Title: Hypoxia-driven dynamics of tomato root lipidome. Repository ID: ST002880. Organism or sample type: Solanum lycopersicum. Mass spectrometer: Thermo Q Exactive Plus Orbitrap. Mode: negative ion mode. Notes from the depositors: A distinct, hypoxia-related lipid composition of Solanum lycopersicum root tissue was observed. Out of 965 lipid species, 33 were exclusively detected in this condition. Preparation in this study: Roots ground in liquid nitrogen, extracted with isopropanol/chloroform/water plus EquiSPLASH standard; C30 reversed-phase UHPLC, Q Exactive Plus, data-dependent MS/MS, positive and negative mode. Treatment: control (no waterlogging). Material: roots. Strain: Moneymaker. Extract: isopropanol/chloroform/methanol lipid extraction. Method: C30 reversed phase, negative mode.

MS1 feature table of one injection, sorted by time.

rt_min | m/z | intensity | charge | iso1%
1.15 | 295.1552 | 3.7e5 | - | -
1.15 | 283.1553 | 3.4e5 | - | -
1.15 | 209.0927 | 2.4e5 | - | -
1.15 | 423.1638 | 2.1e5 | - | -
1.15 | 209.1541 | 2.0e5 | - | -
1.15 | 213.1492 | 2.0e5 | - | -
1.15 | 152.0706 | 1.9e5 | - | -
1.15 | 318.1921 | 1.8e5 | - | -
1.15 | 269.1760 | 1.7e5 | - | -
1.15 | 381.1531 | 1.6e5 | - | -
1.15 | 346.2026 | 1.6e5 | - | -
1.15 | 268.1557 | 1.5e5 | - | -
1.15 | 283.1917 | 1.3e5 | - | -
1.15 | 319.1763 | 1.3e5 | - | -
1.15 | 337.1281 | 1.3e5 | - | -
1.15 | 340.2130 | 1.2e5 | - | -
1.15 | 277.1447 | 1.2e5 | - | -
1.15 | 305.1763 | 8.0e4 | - | -
1.15 | 228.1320 | 7.7e4 | - | -
1.18 | 435.2236 | 5.2e5 | - | -
1.18 | 392.0935 | 4.2e5 | - | -
1.18 | 329.1526 | 4.0e5 | - | -
1.18 | 255.1602 | 4.0e5 | 1 | 12
1.18 | 207.1385 | 3.9e5 | - | -
1.18 | 325.1660 | 3.3e5 | - | -
1.18 | 223.1699 | 3.2e5 | - | -
1.18 | 257.1759 | 3.0e5 | - | -
1.18 | 296.1505 | 2.6e5 | - | -
1.18 | 377.1372 | 2.6e5 | - | -
1.18 | 224.0924 | 2.6e5 | - | -
1.18 | 795.2748 | 2.2e5 | - | -
1.18 | 211.1334 | 2.1e5 | - | -
1.18 | 361.1639 | 2.1e5 | - | -
1.18 | 225.1492 | 1.5e5 | - | -
1.18 | 177.0913 | 1.5e5 | - | -
1.18 | 101.0593 | 1.4e5 | - | -
1.18 | 247.1336 | 1.4e5 | - | -
1.18 | 287.2228 | 1.4e5 | - | -
1.18 | 395.2437 | 1.3e5 | - | -
1.18 | 285.2072 | 1.2e5 | - | -
1.18 | 210.0767 | 1.0e5 | - | -
1.18 | 171.9460 | 1.0e5 | - | -
1.18 | 361.1329 | 9.4e4 | - | -
1.18 | 341.2331 | 8.5e4 | - | -
1.18 | 551.2501 | 8.3e4 | - | -
1.18 | 351.2180 | 7.6e4 | - | -
1.18 | 383.2442 | 6.9e4 | - | -
1.18 | 297.2071 | 6.6e4 | - | -
1.18 | 367.2128 | 6.4e4 | - | -
1.18 | 158.9096 | 6.1e4 | - | -
1.18 | 409.0957 | 6.0e4 | - | -
1.20 | 195.1384 | 5.2e5 | - | -
1.20 | 242.0820 | 4.8e5 | - | -
1.20 | 201.1489 | 3.1e5 | - | -
1.20 | 249.1494 | 2.6e5 | - | -
1.20 | 265.1588 | 2.4e5 | - | -
1.20 | 313.2385 | 1.7e5 | - | -
1.20 | 281.1758 | 1.5e5 | - | -
1.20 | 357.2286 | 1.3e5 | - | -
1.20 | 355.2129 | 1.2e5 | - | -
1.20 | 511.0957 | 8.0e4 | - | -
1.20 | 139.0387 | 6.9e4 | - | -
1.20 | 385.1485 | 6.5e4 | - | -
1.20 | 132.8666 | 6.3e4 | - | -
1.20 | 295.1916 | 6.2e4 | - | -
1.23 | 122.8969 | 5.0e5 | - | -
1.23 | 194.0816 | 3.7e5 | - | -
1.23 | 571.3675 | 3.3e5 | - | -
1.23 | 136.8904 | 2.1e5 | - | -
1.23 | 271.1916 | 1.7e5 | - | -
1.23 | 397.1479 | 1.5e5 | - | -
1.23 | 339.2328 | 1.4e5 | - | -
1.23 | 215.1648 | 1.4e5 | - | -
1.23 | 227.1649 | 1.3e5 | - | -
1.23 | 170.8323 | 9.8e4 | - | -
1.23 | 118.8606 | 8.4e4 | - | -
1.23 | 413.0782 | 7.7e4 | - | -
1.26 | 243.0328 | 1.1e5 | - | -
1.26 | 359.2230 | 7.4e4 | - | -
1.26 | 412.0834 | 6.3e4 | - | -
1.28 | 135.8936 | 1.0e5 | - | -
1.28 | 115.9148 | 9.3e4 | - | -
1.31 | 369.1531 | 1.4e5 | - | -
1.31 | 293.1397 | 1.2e5 | - | -
1.31 | 426.1383 | 9.2e4 | - | -
1.31 | 255.0329 | 5.9e4 | - | -
1.31 | 454.1302 | 5.6e4 | - | -
1.34 | 278.0252 | 1.2e5 | - | -
1.34 | 300.0307 | 9.0e4 | - | -
1.34 | 288.0310 | 8.5e4 | - | -
1.34 | 253.1808 | 7.0e4 | - | -
1.34 | 262.0303 | 6.4e4 | - | -
1.34 | 189.0074 | 5.8e4 | - | -
1.36 | 430.1636 | 1.8e5 | - | -
1.36 | 293.1007 | 6.6e4 | - | -
1.36 | 165.8935 | 5.3e4 | - | -
1.39 | 441.1960 | 4.5e5 | - | -
1.39 | 509.1637 | 1.7e5 | 1 | 28
1.39 | 293.8698 | 6.9e4 | - | -
1.42 | 157.1223 | 7.3e4 | - | -
